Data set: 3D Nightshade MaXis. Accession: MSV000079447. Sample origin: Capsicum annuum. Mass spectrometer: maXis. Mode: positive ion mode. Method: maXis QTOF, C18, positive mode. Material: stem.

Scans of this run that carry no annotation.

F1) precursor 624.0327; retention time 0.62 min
393.968 4
415.969 2
455.985 3
475.994 2
477.989 4
540.005 11
541.008 2
558.015 4
622.029 100
624.029 2

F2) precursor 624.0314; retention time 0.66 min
393.969 3
413.977 3
415.971 2
455.985 3
475.992 4
477.990 4
540.005 12
558.013 5
622.029 100
624.035 3

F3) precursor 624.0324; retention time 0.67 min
331.950 2
393.972 3
415.969 3
455.986 3
475.994 2
477.989 7
540.005 12
541.010 2
558.016 6
622.029 100
624.032 2

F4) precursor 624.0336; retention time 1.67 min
331.952 3
393.969 4
413.975 4
415.971 4
455.988 5
475.993 4
477.989 7
540.005 15
541.006 2
558.015 5
622.029 100
624.032 2

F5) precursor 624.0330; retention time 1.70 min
289.943 2
331.952 2
351.960 2
393.970 4
413.977 3
415.970 3
455.986 3
457.980 2
475.993 5
477.988 6
540.005 16
558.015 6
622.029 100
624.034 3

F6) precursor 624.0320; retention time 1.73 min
331.951 2
351.955 2
393.970 3
415.971 2
475.992 3
477.987 5
540.004 13
558.016 5
622.028 100
624.030 2

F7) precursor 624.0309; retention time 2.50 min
331.952 2
393.970 5
413.974 2
415.972 3
455.988 3
475.994 4
477.987 5
540.005 13
558.014 4
622.029 100
624.034 3

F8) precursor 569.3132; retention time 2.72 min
287.054 5
569.313 100

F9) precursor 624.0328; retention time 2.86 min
393.970 5
413.975 3
415.972 2
455.985 3
475.992 2
477.988 6
540.004 14
541.008 2
558.015 6
622.030 100
624.033 3

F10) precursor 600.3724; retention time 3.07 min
113.060 30
114.060 6
141.056 5
143.075 5
145.101 9
165.089 4
187.147 7
197.132 5
200.129 5
209.118 4
301.070 13
302.072 19
303.076 12
361.237 10
362.243 5
600.374 100

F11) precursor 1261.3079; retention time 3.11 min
287.054 100
288.057 23
289.059 5
301.069 21
302.072 5
535.106 10
595.171 3
667.148 19
668.153 9

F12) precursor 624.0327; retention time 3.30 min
331.952 2
393.969 4
413.977 2
415.972 2
455.985 3
475.992 3
477.988 7
540.005 15
541.008 3
558.017 6
622.029 100
